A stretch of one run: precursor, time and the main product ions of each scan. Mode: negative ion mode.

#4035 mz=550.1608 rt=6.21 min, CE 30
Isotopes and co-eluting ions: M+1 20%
over 33%: 194.049

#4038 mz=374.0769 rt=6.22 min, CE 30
over 33%: 194.049

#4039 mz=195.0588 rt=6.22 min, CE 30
8 to 33%: 80.956; 106.980
over 33%: 79.956

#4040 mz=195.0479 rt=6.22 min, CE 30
up to 8%: 79.956; 80.956; 106.980
over 33%: 195.052

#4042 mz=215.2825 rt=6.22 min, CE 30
over 33%: 120.998; 129.111; 169.167; 209.188

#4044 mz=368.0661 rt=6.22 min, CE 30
up to 8%: 79.956
over 33%: 194.049

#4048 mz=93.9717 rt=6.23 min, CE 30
over 33%: 73.165; 78.665; 79.042

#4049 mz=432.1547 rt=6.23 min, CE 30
up to 8%: 79.957
over 33%: 194.049

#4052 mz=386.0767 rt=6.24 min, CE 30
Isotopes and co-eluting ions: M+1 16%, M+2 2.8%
over 33%: 194.049

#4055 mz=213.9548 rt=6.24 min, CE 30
over 33%: 65.957; 66.965; 117.093; 200.002

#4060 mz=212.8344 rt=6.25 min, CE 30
over 33%: 64.969; 123.921; 149.116; 175.127

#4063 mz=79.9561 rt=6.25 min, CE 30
up to 8%: 70.441
over 33%: 79.956

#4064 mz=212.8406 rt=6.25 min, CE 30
8 to 33%: 63.961; 147.100
over 33%: 64.969; 149.116

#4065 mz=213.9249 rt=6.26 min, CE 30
over 33%: 57.347; 62.793; 66.730; 66.965; 72.830; 146.223; 148.111

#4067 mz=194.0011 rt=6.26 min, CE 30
up to 8%: 80.964
8 to 33%: 106.980
over 33%: 79.956

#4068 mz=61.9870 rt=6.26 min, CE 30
over 33%: 61.987

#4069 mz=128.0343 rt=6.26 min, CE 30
up to 8%: 82.029
over 33%: 128.034

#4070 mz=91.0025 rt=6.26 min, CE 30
over 33%: 52.227; 56.517; 72.397

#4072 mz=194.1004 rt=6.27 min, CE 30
up to 8%: 80.964
8 to 33%: 106.980; 194.103
over 33%: 79.956

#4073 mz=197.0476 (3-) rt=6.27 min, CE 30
up to 8%: 81.952; 108.975
over 33%: 197.048

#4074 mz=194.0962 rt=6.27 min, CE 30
up to 8%: 80.964
8 to 33%: 106.980
over 33%: 79.956

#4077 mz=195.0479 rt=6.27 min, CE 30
up to 8%: 79.956; 80.956; 80.964; 106.980
over 33%: 195.052

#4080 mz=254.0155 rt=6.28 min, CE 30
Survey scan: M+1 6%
over 33%: 61.987

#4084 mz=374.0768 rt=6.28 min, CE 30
over 33%: 194.049

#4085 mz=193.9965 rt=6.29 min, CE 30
8 to 33%: 106.980
over 33%: 79.956

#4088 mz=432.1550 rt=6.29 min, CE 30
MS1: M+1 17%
up to 8%: 79.956; 96.959
over 33%: 194.049

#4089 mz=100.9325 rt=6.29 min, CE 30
up to 8%: 64.060; 72.063; 73.028
over 33%: 100.932

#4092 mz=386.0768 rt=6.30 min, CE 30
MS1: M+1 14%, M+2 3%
over 33%: 194.049

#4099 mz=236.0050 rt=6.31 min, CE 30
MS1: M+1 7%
8 to 33%: 142.998
over 33%: 61.987

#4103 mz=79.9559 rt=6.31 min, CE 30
up to 8%: 52.766; 60.999; 62.599
over 33%: 79.956

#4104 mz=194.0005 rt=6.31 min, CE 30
8 to 33%: 106.980
over 33%: 79.956

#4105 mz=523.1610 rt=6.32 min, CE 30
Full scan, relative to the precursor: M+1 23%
over 33%: 194.049

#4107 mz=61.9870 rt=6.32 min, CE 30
over 33%: 61.987

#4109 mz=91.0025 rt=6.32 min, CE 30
over 33%: 80.925

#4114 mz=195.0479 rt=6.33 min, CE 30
up to 8%: 79.956; 80.956; 106.980
over 33%: 195.052

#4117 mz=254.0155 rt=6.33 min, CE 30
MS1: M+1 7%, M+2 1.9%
over 33%: 61.987

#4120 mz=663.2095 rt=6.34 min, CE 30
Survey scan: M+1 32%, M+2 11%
over 33%: 194.049

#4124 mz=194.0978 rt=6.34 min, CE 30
up to 8%: 80.964
8 to 33%: 106.980; 194.101
over 33%: 79.956

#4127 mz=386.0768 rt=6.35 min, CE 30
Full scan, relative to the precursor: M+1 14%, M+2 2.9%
over 33%: 194.049

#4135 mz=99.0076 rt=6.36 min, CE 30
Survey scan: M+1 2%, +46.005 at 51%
up to 8%: 59.938; 99.008
over 33%: 71.013

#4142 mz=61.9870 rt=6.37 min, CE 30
over 33%: 61.987

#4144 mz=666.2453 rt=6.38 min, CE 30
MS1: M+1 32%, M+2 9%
over 33%: 194.049

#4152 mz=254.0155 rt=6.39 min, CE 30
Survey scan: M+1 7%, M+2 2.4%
over 33%: 61.987

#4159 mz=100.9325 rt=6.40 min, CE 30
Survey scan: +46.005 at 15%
up to 8%: 59.013
8 to 33%: 57.033
over 33%: 100.932

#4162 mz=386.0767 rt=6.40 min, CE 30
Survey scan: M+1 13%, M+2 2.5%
over 33%: 194.049

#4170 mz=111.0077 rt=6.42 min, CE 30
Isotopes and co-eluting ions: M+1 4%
up to 8%: 94.335
8 to 33%: 55.018; 111.008
over 33%: 83.013

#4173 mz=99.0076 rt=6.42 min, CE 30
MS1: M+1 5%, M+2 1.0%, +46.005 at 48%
8 to 33%: 99.008
over 33%: 71.013

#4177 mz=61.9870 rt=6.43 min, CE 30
over 33%: 61.987

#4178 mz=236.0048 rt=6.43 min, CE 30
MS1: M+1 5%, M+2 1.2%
8 to 33%: 142.998
over 33%: 61.987

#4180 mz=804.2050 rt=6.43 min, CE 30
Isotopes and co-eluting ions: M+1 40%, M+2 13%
up to 8%: 446.086
8 to 33%: 609.148
over 33%: 194.049

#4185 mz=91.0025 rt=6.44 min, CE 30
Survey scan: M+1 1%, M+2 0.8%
over 33%: 58.343; 72.762; 83.014

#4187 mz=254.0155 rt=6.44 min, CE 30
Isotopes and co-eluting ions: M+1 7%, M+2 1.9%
over 33%: 61.987

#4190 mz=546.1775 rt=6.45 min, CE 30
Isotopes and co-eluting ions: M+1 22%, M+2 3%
over 33%: 194.049

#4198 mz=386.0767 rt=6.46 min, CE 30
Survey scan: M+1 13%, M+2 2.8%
over 33%: 194.049

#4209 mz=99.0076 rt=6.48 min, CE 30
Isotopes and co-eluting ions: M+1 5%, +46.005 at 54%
up to 8%: 52.978
8 to 33%: 99.008
over 33%: 71.013

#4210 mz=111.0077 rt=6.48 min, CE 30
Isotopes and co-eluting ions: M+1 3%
up to 8%: 56.163; 64.723; 77.335
8 to 33%: 55.018; 111.008
over 33%: 83.013

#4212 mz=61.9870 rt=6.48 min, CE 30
over 33%: 61.987

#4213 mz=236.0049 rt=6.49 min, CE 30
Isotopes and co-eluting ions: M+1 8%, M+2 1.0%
8 to 33%: 142.998
over 33%: 61.987

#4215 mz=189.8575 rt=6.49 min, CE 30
8 to 33%: 61.987; 189.858
over 33%: 143.864; 161.875

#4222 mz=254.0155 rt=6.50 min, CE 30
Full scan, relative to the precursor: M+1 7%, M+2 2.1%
over 33%: 61.987

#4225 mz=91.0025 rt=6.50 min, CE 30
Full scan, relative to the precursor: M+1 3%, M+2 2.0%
over 33%: 54.141; 58.785; 69.138

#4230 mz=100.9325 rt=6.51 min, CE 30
up to 8%: 73.028
8 to 33%: 57.033
over 33%: 100.932

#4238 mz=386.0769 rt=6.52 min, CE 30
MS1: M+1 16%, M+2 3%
over 33%: 194.049

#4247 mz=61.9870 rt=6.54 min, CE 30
over 33%: 61.987

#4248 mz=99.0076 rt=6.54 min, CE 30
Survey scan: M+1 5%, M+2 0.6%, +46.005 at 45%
up to 8%: 53.002; 78.964
8 to 33%: 99.007
over 33%: 71.013

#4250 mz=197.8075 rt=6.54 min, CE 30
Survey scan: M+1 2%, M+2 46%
over 33%: 160.841; 162.838; 197.808

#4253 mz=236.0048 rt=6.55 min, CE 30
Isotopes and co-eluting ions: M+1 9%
8 to 33%: 142.997
over 33%: 61.987

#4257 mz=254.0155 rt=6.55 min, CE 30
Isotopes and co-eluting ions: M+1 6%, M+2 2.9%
8 to 33%: 217.850
over 33%: 61.987

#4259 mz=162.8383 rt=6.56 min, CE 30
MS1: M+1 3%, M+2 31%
up to 8%: 162.797; 162.805; 162.864; 162.871
over 33%: 162.838

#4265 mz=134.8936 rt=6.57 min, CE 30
up to 8%: 99.925
over 33%: 134.894

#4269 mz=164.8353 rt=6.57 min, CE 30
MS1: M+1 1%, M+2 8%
up to 8%: 164.792; 164.862; 164.869; 165.040
over 33%: 164.836

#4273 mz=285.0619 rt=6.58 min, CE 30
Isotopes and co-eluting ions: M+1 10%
8 to 33%: 109.028; 152.011
over 33%: 153.018; 285.062

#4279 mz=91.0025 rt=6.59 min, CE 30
over 33%: 61.022; 63.070; 70.104; 77.873

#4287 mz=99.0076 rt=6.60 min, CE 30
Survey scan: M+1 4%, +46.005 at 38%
up to 8%: 99.008
over 33%: 71.013

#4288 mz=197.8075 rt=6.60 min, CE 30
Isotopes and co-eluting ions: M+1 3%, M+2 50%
8 to 33%: 160.841
over 33%: 162.838; 197.808

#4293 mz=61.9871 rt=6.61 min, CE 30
over 33%: 61.987

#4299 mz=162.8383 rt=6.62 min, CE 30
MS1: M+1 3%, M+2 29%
up to 8%: 59.013; 103.003
over 33%: 162.838

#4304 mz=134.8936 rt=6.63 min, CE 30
up to 8%: 99.925
over 33%: 134.894

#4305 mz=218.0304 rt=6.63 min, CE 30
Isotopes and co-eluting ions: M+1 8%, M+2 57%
over 33%: 72.992; 100.003

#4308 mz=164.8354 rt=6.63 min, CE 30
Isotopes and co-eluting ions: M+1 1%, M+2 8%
up to 8%: 75.008; 121.998; 150.027
over 33%: 164.836

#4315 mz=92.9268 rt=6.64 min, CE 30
up to 8%: 53.242; 54.319
over 33%: 92.927

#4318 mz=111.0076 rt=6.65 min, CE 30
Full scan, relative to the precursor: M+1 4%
8 to 33%: 55.018; 111.008
over 33%: 83.013

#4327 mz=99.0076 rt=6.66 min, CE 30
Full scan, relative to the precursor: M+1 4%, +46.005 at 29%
up to 8%: 99.008
over 33%: 71.013

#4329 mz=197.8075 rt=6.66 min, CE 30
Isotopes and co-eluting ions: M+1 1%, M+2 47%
8 to 33%: 160.841
over 33%: 162.838; 197.808

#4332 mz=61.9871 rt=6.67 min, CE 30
over 33%: 61.987

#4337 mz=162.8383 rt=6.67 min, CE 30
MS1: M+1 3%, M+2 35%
up to 8%: 162.805; 162.864; 162.881
over 33%: 162.838

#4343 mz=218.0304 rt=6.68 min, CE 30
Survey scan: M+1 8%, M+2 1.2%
up to 8%: 127.869
over 33%: 72.992; 100.003

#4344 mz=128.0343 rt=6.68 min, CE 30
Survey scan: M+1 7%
up to 8%: 82.029
over 33%: 128.034

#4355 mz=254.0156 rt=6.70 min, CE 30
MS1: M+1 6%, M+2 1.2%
8 to 33%: 217.850
over 33%: 61.987

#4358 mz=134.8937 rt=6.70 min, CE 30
up to 8%: 99.925
over 33%: 134.894

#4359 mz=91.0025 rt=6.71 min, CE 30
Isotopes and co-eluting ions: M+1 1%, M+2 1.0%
over 33%: 52.596; 54.493; 58.278; 85.978

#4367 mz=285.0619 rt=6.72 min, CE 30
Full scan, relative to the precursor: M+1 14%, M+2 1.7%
up to 8%: 109.029; 151.039; 217.987
8 to 33%: 108.021
over 33%: 152.011; 153.019; 285.062

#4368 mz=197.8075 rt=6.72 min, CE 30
8 to 33%: 50.361; 53.267; 65.695; 197.808
over 33%: 152.064

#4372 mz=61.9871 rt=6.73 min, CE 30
over 33%: 61.987

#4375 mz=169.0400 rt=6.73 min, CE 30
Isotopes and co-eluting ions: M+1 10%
up to 8%: 169.006; 169.013; 169.066; 169.075; 169.083
over 33%: 169.040

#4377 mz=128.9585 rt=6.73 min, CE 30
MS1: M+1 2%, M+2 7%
over 33%: 57.034; 67.017; 121.980

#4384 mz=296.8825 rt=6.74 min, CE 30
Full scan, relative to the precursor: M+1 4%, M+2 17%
over 33%: 128.959

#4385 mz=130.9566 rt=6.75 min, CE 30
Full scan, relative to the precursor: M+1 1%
over 33%: 92.052; 101.897

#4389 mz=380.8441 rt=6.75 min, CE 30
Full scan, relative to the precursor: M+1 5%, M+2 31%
over 33%: 128.959

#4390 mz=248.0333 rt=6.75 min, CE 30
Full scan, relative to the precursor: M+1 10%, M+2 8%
up to 8%: 72.008
8 to 33%: 147.044
over 33%: 164.071

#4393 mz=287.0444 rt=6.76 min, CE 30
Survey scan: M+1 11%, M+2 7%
up to 8%: 72.008; 74.023; 118.930; 159.092
8 to 33%: 116.050; 241.039
over 33%: 203.082

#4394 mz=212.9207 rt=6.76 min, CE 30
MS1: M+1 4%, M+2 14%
up to 8%: 64.969; 149.116; 164.012; 185.035
over 33%: 128.959

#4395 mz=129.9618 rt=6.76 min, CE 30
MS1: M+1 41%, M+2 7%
over 33%: 68.739; 70.055; 96.204

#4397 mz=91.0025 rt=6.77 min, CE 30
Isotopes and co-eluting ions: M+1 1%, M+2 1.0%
over 33%: 64.476; 65.756; 73.836; 78.607

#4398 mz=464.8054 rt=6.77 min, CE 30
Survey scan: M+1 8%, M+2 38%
up to 8%: 212.921
over 33%: 128.959

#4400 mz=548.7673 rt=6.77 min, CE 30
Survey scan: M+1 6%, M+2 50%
up to 8%: 212.921
8 to 33%: 296.882
over 33%: 128.959

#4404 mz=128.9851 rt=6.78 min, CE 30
over 33%: 55.051; 55.965; 65.890; 86.989; 91.017; 99.131; 112.127; 113.914; 115.840; 120.037

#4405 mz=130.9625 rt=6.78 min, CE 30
over 33%: 54.158; 86.273; 89.009; 98.393; 101.507

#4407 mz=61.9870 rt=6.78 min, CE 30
over 33%: 61.987

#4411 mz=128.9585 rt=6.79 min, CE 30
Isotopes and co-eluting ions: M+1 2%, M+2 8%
over 33%: 62.453; 69.890; 94.665; 104.957

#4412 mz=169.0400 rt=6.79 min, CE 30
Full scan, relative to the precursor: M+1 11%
over 33%: 169.040

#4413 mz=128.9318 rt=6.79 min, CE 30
over 33%: 54.164; 78.521; 103.233

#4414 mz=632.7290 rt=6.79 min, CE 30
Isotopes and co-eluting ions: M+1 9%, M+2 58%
up to 8%: 212.921
8 to 33%: 296.882
over 33%: 128.959

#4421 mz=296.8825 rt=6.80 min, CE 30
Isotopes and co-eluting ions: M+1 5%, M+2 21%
over 33%: 128.959

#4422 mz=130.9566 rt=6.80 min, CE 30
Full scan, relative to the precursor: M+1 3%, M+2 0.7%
over 33%: 56.959; 62.488; 77.871; 101.148; 109.614; 128.373

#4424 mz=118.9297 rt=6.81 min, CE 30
over 33%: 55.515; 73.911; 81.963; 85.333; 88.648; 111.405

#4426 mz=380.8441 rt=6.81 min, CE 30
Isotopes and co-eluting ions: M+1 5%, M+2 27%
over 33%: 128.959

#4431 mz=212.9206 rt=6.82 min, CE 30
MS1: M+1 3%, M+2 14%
over 33%: 128.959

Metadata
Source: Arabidopsis thaliana
Instrument: Thermo Q Exactive HF hybrid Orbitrap
Preparation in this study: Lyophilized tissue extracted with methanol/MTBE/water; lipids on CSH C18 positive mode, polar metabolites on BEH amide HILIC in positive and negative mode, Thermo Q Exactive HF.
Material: plant tissue
Method: HILIC amide, negative mode
Title: Arabidopsis Nit1 knockout metabolomics
